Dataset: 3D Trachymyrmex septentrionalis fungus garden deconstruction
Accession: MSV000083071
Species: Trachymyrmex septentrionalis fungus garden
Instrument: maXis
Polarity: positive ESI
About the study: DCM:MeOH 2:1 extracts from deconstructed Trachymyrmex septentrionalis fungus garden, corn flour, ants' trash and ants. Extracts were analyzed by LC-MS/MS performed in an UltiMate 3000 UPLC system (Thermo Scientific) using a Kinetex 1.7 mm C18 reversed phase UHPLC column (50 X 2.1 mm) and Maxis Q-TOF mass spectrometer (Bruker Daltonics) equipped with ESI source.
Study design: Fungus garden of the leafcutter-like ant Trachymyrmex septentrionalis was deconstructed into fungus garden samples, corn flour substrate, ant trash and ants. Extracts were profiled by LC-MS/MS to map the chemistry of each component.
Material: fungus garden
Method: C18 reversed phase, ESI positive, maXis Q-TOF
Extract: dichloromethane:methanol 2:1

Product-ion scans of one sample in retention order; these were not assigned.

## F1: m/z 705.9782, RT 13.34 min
STRONG (above 50% of base peak): 602.028; 644.011
MEDIUM (10-50%): 622.022; 645.014
WEAK (below 10%): 224.939; 226.990; 287.990; 373.963; 381.191; 485.219; 518.009; 582.006; 595.974; 603.011; 636.699; 643.956; 646.031; 668.004; 685.996

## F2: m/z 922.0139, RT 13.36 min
STRONG (above 50% of base peak): 922.010
MEDIUM (10-50%): 622.051
WEAK (below 10%): 218.958; 238.065; 266.892; 399.220; 521.009; 623.040; 623.300; 633.252; 717.717; 763.920

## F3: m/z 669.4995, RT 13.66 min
STRONG (above 50% of base peak): 622.028
MEDIUM (10-50%): 540.002; 602.018; 623.018
WEAK (below 10%): 262.932; 290.924; 309.951; 477.998; 566.232; 582.015; 641.024; 659.970

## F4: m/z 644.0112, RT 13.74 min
STRONG (above 50% of base peak): 602.021; 644.009
MEDIUM (10-50%): 455.989; 582.006; 603.021
WEAK (below 10%): 203.958; 250.939; 254.924; 285.947; 288.917; 332.942; 373.965; 393.963; 456.842; 518.014; 519.910; 538.006; 540.013; 541.008; 583.034; 622.037; 623.857; 637.976; 639.996; 641.018

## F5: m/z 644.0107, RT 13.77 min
STRONG (above 50% of base peak): 602.025; 644.013
MEDIUM (10-50%): 455.989; 517.996; 540.004; 603.020
WEAK (below 10%): 125.991; 159.007; 232.993; 265.948; 309.945; 310.022; 313.212; 336.195; 337.210; 393.968; 478.989; 522.012; 538.008; 542.003; 573.976; 582.025; 583.017; 595.990; 604.028; 604.076; 609.969; 617.995

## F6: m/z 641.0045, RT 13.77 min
STRONG (above 50% of base peak): 602.019
MEDIUM (10-50%): 603.026; 641.013
WEAK (below 10%): 331.219; 393.974; 518.009; 540.009

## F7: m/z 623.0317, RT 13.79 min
STRONG (above 50% of base peak): 540.005; 623.032
MEDIUM (10-50%): 331.953; 393.970; 413.977; 415.973; 455.988; 475.994; 477.989; 541.009; 558.017
WEAK (below 10%): 125.992; 287.945; 289.943; 351.959; 353.956; 373.967; 395.967; 457.984; 478.985

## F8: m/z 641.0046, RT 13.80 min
STRONG (above 50% of base peak): 602.024
MEDIUM (10-50%): 540.002; 603.024; 641.000
WEAK (below 10%): 236.909; 294.964; 428.815; 454.885; 541.995; 582.008; 602.929; 630.110; 637.982

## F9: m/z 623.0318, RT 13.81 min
STRONG (above 50% of base peak): 540.005; 623.033
MEDIUM (10-50%): 331.953; 393.969; 413.976; 415.972; 455.987; 475.993; 477.989; 541.010; 558.017
WEAK (below 10%): 269.936; 287.947; 289.942; 290.927; 291.939; 329.957; 351.959; 353.955; 373.962; 395.964; 457.982; 478.987; 559.021

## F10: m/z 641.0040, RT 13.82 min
STRONG (above 50% of base peak): 602.022
MEDIUM (10-50%): 603.028; 641.003
WEAK (below 10%): 518.017; 538.000; 539.997; 562.000; 582.017

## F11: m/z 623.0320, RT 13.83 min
STRONG (above 50% of base peak): 540.006; 623.031
MEDIUM (10-50%): 331.953; 393.971; 413.977; 415.973; 455.987; 475.992; 477.988; 541.008; 558.016
WEAK (below 10%): 287.947; 289.943; 290.927; 329.958; 351.960; 353.956; 457.986; 478.985; 559.019

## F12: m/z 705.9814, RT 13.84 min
STRONG (above 50% of base peak): 644.013; 705.981
MEDIUM (10-50%): 602.025; 645.008
WEAK (below 10%): 290.007; 448.893; 582.021; 619.923; 677.983; 685.961; 685.998

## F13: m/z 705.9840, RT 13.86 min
STRONG (above 50% of base peak): 602.031; 644.009; 705.979
MEDIUM (10-50%): 645.012
WEAK (below 10%): 362.833; 477.987; 518.000; 518.029; 533.952; 538.014; 581.966; 582.028; 603.008; 622.036; 639.973; 646.018; 677.976; 685.948; 685.984

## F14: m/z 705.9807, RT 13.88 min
STRONG (above 50% of base peak): 602.026; 644.013
MEDIUM (10-50%): 582.022; 645.018; 685.980; 705.989
WEAK (below 10%): 339.217; 357.193; 467.970; 546.042; 622.037; 644.114; 703.997

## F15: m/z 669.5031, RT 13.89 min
STRONG (above 50% of base peak): 622.034
MEDIUM (10-50%): 540.008; 602.021; 623.035
WEAK (below 10%): 250.189; 337.211; 349.961; 373.903; 395.020; 415.967; 431.813; 535.964; 542.836; 582.012; 584.022; 603.024; 621.857; 621.892; 649.003

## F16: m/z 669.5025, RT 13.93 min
STRONG (above 50% of base peak): 622.031
MEDIUM (10-50%): 539.997; 602.020; 623.041
WEAK (below 10%): 247.929; 406.908; 603.045; 613.068

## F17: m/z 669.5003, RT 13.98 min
STRONG (above 50% of base peak): 622.031
MEDIUM (10-50%): 477.984; 602.012; 623.026
WEAK (below 10%): 289.942; 337.214; 353.949; 360.223; 455.918; 457.957; 528.785; 534.801; 540.016; 541.003; 582.035; 582.085

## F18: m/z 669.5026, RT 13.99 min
STRONG (above 50% of base peak): 622.033
MEDIUM (10-50%): 540.009; 602.020; 623.027
WEAK (below 10%): 155.012; 277.991; 455.982; 472.971; 477.998; 520.000; 579.100; 603.027; 624.050; 641.006
